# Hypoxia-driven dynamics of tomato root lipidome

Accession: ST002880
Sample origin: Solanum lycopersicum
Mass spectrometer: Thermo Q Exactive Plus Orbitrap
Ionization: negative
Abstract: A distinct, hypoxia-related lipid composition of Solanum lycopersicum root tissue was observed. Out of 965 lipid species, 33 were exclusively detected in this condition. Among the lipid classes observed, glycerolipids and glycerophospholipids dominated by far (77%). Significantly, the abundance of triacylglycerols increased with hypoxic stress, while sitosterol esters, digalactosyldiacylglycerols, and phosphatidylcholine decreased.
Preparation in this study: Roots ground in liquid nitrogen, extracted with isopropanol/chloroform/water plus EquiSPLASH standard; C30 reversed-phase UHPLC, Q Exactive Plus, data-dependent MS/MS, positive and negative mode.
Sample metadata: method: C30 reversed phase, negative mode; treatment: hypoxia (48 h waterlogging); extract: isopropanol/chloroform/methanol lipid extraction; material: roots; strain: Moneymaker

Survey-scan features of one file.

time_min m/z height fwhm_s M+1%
33.77 217.865 5.0e4 177 -
33.80 158.892 1.1e5 6 -
33.83 145.049 4.6e5 91 -
33.83 138.018 4.4e5 62 -
33.83 113.023 4.0e5 37 -
33.83 194.081 3.8e5 681 -
33.83 125.023 9.4e4 1048 -
33.83 215.868 6.2e4 414 -
33.85 207.138 3.2e5 600 -
33.85 242.082 8.8e4 407 -
33.88 215.009 6.7e4 720 -
33.91 112.997 7.2e4 8 -
33.93 195.066 5.0e4 358 -
34.04 112.989 1.6e5 368 -
34.07 112.998 8.8e4 29 -
34.10 158.892 1.3e5 16 -
34.23 112.980 3.2e5 23 -
34.31 112.980 3.3e5 42 -
34.39 112.945 2.9e5 18 -
34.39 183.065 8.7e4 621 -
34.42 112.981 3.0e5 18 -
34.42 158.892 9.5e4 15 -
34.61 112.946 2.9e5 19 -
34.69 163.003 6.0e4 161 -
34.72 132.922 5.4e5 28 -
34.72 100.932 4.8e5 32 -
34.83 112.980 3.1e5 19 -
34.85 132.922 5.1e5 11 -
34.96 100.932 4.4e5 10 -
34.96 179.055 7.2e4 514 -
35.07 112.997 7.7e4 16 -
35.07 225.897 6.5e4 26 -
35.10 100.932 4.2e5 198 -
35.12 112.946 2.9e5 26 -
35.15 132.922 5.6e5 57 -
35.15 155.034 6.6e4 547 -
35.18 112.980 3.0e5 31 -
35.18 103.039 2.6e5 1206 -
35.18 158.990 5.4e4 112 -
35.23 113.023 3.5e5 24 -
35.23 158.892 9.5e4 8 -
35.31 473.182 1.6e5 522 -
35.31 243.124 5.1e4 232 -
35.34 112.998 1.1e5 11 -
35.34 439.212 5.9e4 65 -
35.37 158.892 1.0e5 6 -
35.39 112.991 8.2e4 29 -
35.42 137.023 1.8e5 258 -
35.53 112.945 2.8e5 10 -
35.53 102.955 8.4e4 415 -
35.53 195.085 6.0e4 99 -
35.61 111.007 7.7e4 701 -
35.64 158.892 1.2e5 23 -
35.69 212.845 6.0e4 118 -
35.72 113.022 2.6e5 11 -
35.83 112.981 3.3e5 26 -
35.85 113.023 4.0e5 18 -
35.93 112.998 1.1e5 23 -
35.96 112.980 3.0e5 24 -
35.96 137.034 7.4e4 558 -
36.02 483.211 1.5e5 412 -
36.02 158.892 1.0e5 16 -
36.04 100.945 7.3e4 456 -
36.12 112.998 8.5e4 13 -
36.15 112.945 2.9e5 28 -
36.21 453.226 7.4e4 239 -
36.29 253.144 5.0e4 96 -
36.31 112.980 3.0e5 26 -
36.39 158.892 1.0e5 13 -
36.42 208.142 5.6e4 112 -
36.45 145.049 4.5e5 26 -
36.50 158.892 1.1e5 24 -
36.53 112.980 3.3e5 60 -
36.53 151.039 7.4e4 60 -
36.53 112.972 5.7e4 11 -
36.58 112.944 2.3e5 28 -
36.64 112.997 1.1e5 13 -
36.72 113.023 3.7e5 13 -
36.72 224.999 5.0e4 250 -
36.75 497.252 6.3e4 250 -
36.77 145.049 4.5e5 26 -
36.80 112.998 9.8e4 19 -
36.83 112.991 9.1e4 73 -
36.85 138.018 4.2e5 166 -
36.88 191.000 6.0e4 83 -
37.02 675.143 5.1e4 97 -
37.04 112.981 3.0e5 21 -
37.07 217.865 5.2e4 44 -
37.10 152.995 8.6e4 508 -
37.10 112.992 5.2e4 73 -
37.12 145.049 4.3e5 6 -
37.12 112.945 3.1e5 62 -
37.21 113.023 3.8e5 19 -
37.23 673.144 5.0e4 15 -
37.26 112.944 2.5e5 23 -
37.29 127.039 1.2e5 745 -
37.37 132.922 4.8e5 23 -
37.42 112.981 2.7e5 6 -
37.42 112.998 1.0e5 31 -
37.48 158.892 1.0e5 10 -
37.50 112.980 3.2e5 32 -
37.56 384.935 4.9e5 436 -
37.56 112.981 3.3e5 18 -
37.56 553.205 1.1e5 311 -
37.58 500.201 9.1e4 462 -
37.61 158.892 1.1e5 11 -
37.72 438.209 2.7e5 448 -
37.75 158.892 1.2e5 19 -
37.77 112.980 3.0e5 13 -
37.77 112.946 2.8e5 8 -
37.80 112.998 8.5e4 32 -
37.85 496.189 8.3e4 269 -
37.91 138.018 4.4e5 54 -
37.96 112.987 2.7e5 198 -
37.96 475.179 5.6e4 292 -
38.10 158.892 1.2e5 6 -
38.13 112.998 1.0e5 13 -
38.21 132.922 4.8e5 16 -
38.21 112.981 2.8e5 29 -
38.21 158.892 1.1e5 10 -
38.23 112.988 3.4e5 543 -
38.26 112.945 3.0e5 16 -
38.34 116.919 3.3e5 149 -
38.34 112.980 3.1e5 44 -
38.34 597.189 2.8e5 388 42
38.34 187.941 1.2e5 11 -
38.34 229.937 5.9e4 37 -
38.37 204.940 3.6e5 370 -
38.37 249.978 3.3e5 475 -
38.37 198.941 2.8e5 329 -
38.37 202.939 2.7e5 357 -
38.37 114.988 2.5e5 470 -
38.37 200.939 1.6e5 29 -
38.37 306.919 8.1e4 50 -
38.37 303.914 6.5e4 15 -
38.37 172.889 5.4e4 29 -
38.40 238.932 4.1e5 191 -
38.40 232.930 3.6e5 115 -
38.40 235.931 3.0e5 21 -
38.40 201.940 2.6e5 323 -
38.40 100.924 2.4e5 5 -
38.40 452.923 2.3e5 6 -
38.40 117.918 2.2e5 5 -
38.40 127.036 1.8e5 10 -
38.40 520.910 1.6e5 45 -
38.40 206.942 1.6e5 349 -
38.40 203.940 1.5e5 50 -
38.40 400.909 1.4e5 6 -
38.40 196.946 1.2e5 8 -
38.40 157.011 8.8e4 8 -
38.40 583.136 8.7e4 8 -
38.40 226.963 8.7e4 21 -
38.42 195.991 3.3e5 6 -
38.42 260.916 2.9e5 13 -
38.42 112.946 2.6e5 23 -
38.42 157.900 1.7e5 8 -
38.42 328.904 1.4e5 8 -
38.42 329.902 1.2e5 8 -
38.42 164.946 1.0e5 5 -
38.42 130.956 8.1e4 6 -
38.45 176.912 2.9e5 13 -
38.45 280.898 1.9e5 6 -
38.45 125.928 1.6e5 8 -
38.45 262.912 1.1e5 11 -
38.45 397.889 9.3e4 5 -
38.45 176.887 5.3e4 35 -
38.48 160.892 4.7e5 22 -
38.48 130.928 4.4e5 6 -
38.48 159.893 4.4e5 22 -
38.48 261.914 3.3e5 11 -
38.48 228.905 3.2e5 19 -
38.48 158.892 2.8e5 18 -
38.48 312.836 1.9e5 8 -
38.48 160.990 1.5e5 24 -
38.48 116.886 1.3e5 16 -
38.48 328.810 1.0e5 6 -
38.48 159.982 9.4e4 13 -
38.48 175.888 9.1e4 13 -
38.48 161.885 8.9e4 18 -
38.48 112.003 8.4e4 24 -
38.50 184.889 5.6e5 14 -
38.50 333.856 5.4e5 16 -
38.50 156.894 4.3e5 19 -
38.50 186.887 3.5e5 14 -
38.50 192.890 3.5e5 13 -
38.50 189.888 3.3e5 13 -
38.50 161.893 2.7e5 19 -
38.50 164.894 2.5e5 21 -
38.50 144.065 2.4e5 834 -
38.50 246.824 1.7e5 16 -
38.50 146.897 1.5e5 10 -
38.50 116.931 1.5e5 16 -
38.50 143.898 1.1e5 8 -
38.50 275.896 1.1e5 22 -
38.50 178.887 9.8e4 18 -
38.50 194.883 7.8e4 19 -
38.50 140.899 6.9e4 16 -
38.50 115.961 6.7e4 13 -
38.50 144.959 6.7e4 18 -
38.50 210.848 6.6e4 11 -
38.50 144.897 6.5e4 14 -
38.50 119.933 6.2e4 22 -
38.50 159.884 5.8e4 21 -
38.50 145.898 5.8e4 11 -
38.50 410.843 5.1e4 11 -
38.50 248.826 5.1e4 29 -
38.50 202.928 5.1e4 19 -
38.50 208.848 5.0e4 16 -
38.53 334.855 5.4e5 14 -
38.53 330.857 4.4e5 16 10
38.53 338.858 3.8e5 11 18
38.53 335.856 3.3e5 18 -
38.53 235.085 3.3e5 14 11
38.53 236.083 3.1e5 19 12
38.53 242.906 2.8e5 22 -
38.53 113.023 1.9e5 66 -
38.53 115.915 1.7e5 11 -
38.53 106.917 1.4e5 32 -
38.53 161.917 1.3e5 22 -
38.53 244.823 1.3e5 8 -
38.53 243.824 1.2e5 13 -
38.53 193.027 1.0e5 18 -
38.53 195.924 1.0e5 27 -
38.53 103.930 9.6e4 8 -
38.53 240.825 9.3e4 14 -
38.53 245.824 8.7e4 14 -
38.53 295.006 8.4e4 18 -
38.53 242.823 7.1e4 18 -
38.53 158.885 6.8e4 22 -
38.53 260.844 6.4e4 29 -
38.53 102.936 6.3e4 30 -
38.53 158.923 6.2e4 16 -
38.53 344.852 5.6e4 37 -
38.53 305.897 5.3e4 11 -
38.56 115.960 1.8e5 24 -
38.56 116.924 1.5e5 22 -
38.56 193.931 1.4e5 27 22
38.56 115.940 1.1e5 26 -
38.56 222.030 9.2e4 14 -
38.56 158.967 9.0e4 19 -
38.56 107.925 8.0e4 30 -
38.56 415.881 7.0e4 30 -
38.56 196.878 6.3e4 10 -
38.56 104.927 6.3e4 14 -
38.56 192.882 6.0e4 18 -
38.56 272.901 6.0e4 18 -
38.56 191.883 5.5e4 14 -
38.58 274.896 4.7e5 22 -
38.58 115.915 2.0e5 19 -
38.58 228.853 2.0e5 46 -
38.58 144.916 1.4e5 49 -
38.58 116.923 1.2e5 30 -
38.58 150.933 1.1e5 37 -
38.58 307.904 9.7e4 27 -
38.58 150.888 9.3e4 32 -
38.58 132.979 7.8e4 21 -
38.58 195.033 7.7e4 38 -
38.58 243.906 7.1e4 19 -
38.58 155.886 6.6e4 16 -
38.58 390.871 5.7e4 33 -
38.58 174.933 5.6e4 11 -
38.61 145.049 4.8e5 178 -
38.61 115.878 1.6e5 8 -
38.61 144.865 1.0e5 16 -
38.61 199.882 6.2e4 41 -
38.61 158.909 6.2e4 46 -
38.61 257.856 5.2e4 16 -
38.64 116.931 1.4e5 56 -
38.64 144.928 1.3e5 22 -
38.64 195.930 8.6e4 38 -
38.64 132.927 7.0e4 38 -
38.64 132.872 6.5e4 24 -
38.64 306.906 6.0e4 29 -
38.64 119.034 5.9e4 27 -
38.66 116.968 1.2e5 21 -
38.66 132.971 6.1e4 35 -
38.66 196.885 5.2e4 33 -
38.69 117.924 2.5e5 27 -
38.69 362.876 1.4e5 38 -
38.69 159.039 6.7e4 35 -
38.69 260.905 6.2e4 29 -
38.69 198.885 5.4e4 42 -
38.77 112.998 9.2e4 40 -
38.79 116.968 9.4e4 93 -
38.79 159.040 5.4e4 43 -
38.79 158.910 5.0e4 46 -
38.82 101.023 7.6e4 85 -
38.82 300.784 7.5e4 33 -
38.85 115.915 1.7e5 50 -
38.85 127.039 9.2e4 16 -
38.87 116.924 1.4e5 48 -
38.87 158.968 6.6e4 37 -
38.90 115.915 1.7e5 43 -
38.98 101.940 1.6e5 101 -
39.03 116.887 8.6e4 56 -
39.06 112.980 5.9e4 21 -
39.06 112.946 5.1e4 40 -
39.11 193.034 5.6e4 43 -
39.17 127.039 9.6e4 46 -
39.19 189.931 5.3e4 61 -
39.22 115.879 1.6e5 38 -
39.22 144.866 9.8e4 38 -
39.27 112.998 6.7e4 11 -
39.33 146.922 5.4e5 18 -
39.33 144.929 1.1e5 16 -
39.35 100.925 4.4e5 26 -
39.35 193.931 1.3e5 40 -
39.35 189.007 1.0e5 103 -
39.35 203.883 5.8e4 24 -
39.38 112.998 8.7e4 56 -
39.43 178.948 5.3e4 42 -
39.46 130.928 4.3e5 37 -
39.51 158.981 5.8e4 43 -
39.51 159.040 5.1e4 66 -
39.57 146.922 5.5e5 10 -
39.57 115.960 1.6e5 46 -
39.57 144.927 9.9e4 13 -
39.57 144.980 9.6e4 16 -
39.57 112.988 5.1e4 11 -
39.65 144.917 1.1e5 14 -
39.70 144.928 1.1e5 30 -
39.73 146.922 5.1e5 21 -
39.73 144.865 7.9e4 14 -
39.73 132.927 5.9e4 61 -
39.75 130.928 3.5e5 13 -
39.75 115.878 1.5e5 14 -
39.75 144.866 1.0e5 66 -
39.81 112.988 5.4e4 45 -
39.86 147.920 3.9e5 70 -
39.89 144.928 1.2e5 34 -
39.89 193.930 1.1e5 8 -
39.99 100.925 4.3e5 18 -
39.99 176.912 3.6e5 10 -
39.99 144.919 1.8e5 11 -
39.99 116.924 1.2e5 47 -
40.02 127.039 1.3e5 32 -
40.07 115.915 1.6e5 35 -
40.07 144.917 1.1e5 27 -
40.10 146.922 5.5e5 16 -
40.10 115.960 1.4e5 14 -
40.10 116.887 6.6e4 19 -
40.21 116.931 7.1e4 13 -
40.23 115.915 1.6e5 26 -
40.23 115.959 1.4e5 16 -
40.29 100.925 4.4e5 11 -
40.31 144.928 1.1e5 37 -
40.38 132.927 5.7e4 27 -
40.40 144.980 8.8e4 16 -
40.40 116.969 6.7e4 15 -
40.43 144.916 1.1e5 32 -
40.43 116.924 9.5e4 11 -
40.45 100.925 4.3e5 21 -
40.45 115.915 1.8e5 27 -
40.48 174.085 7.1e4 6 -
40.48 112.980 5.3e4 12 -
40.51 113.023 1.5e5 10 -
40.64 115.915 1.6e5 29 -
40.64 132.872 5.0e4 62 -
40.74 100.925 4.0e5 11 -
40.77 144.928 1.2e5 22 -
40.77 158.981 6.2e4 11 -
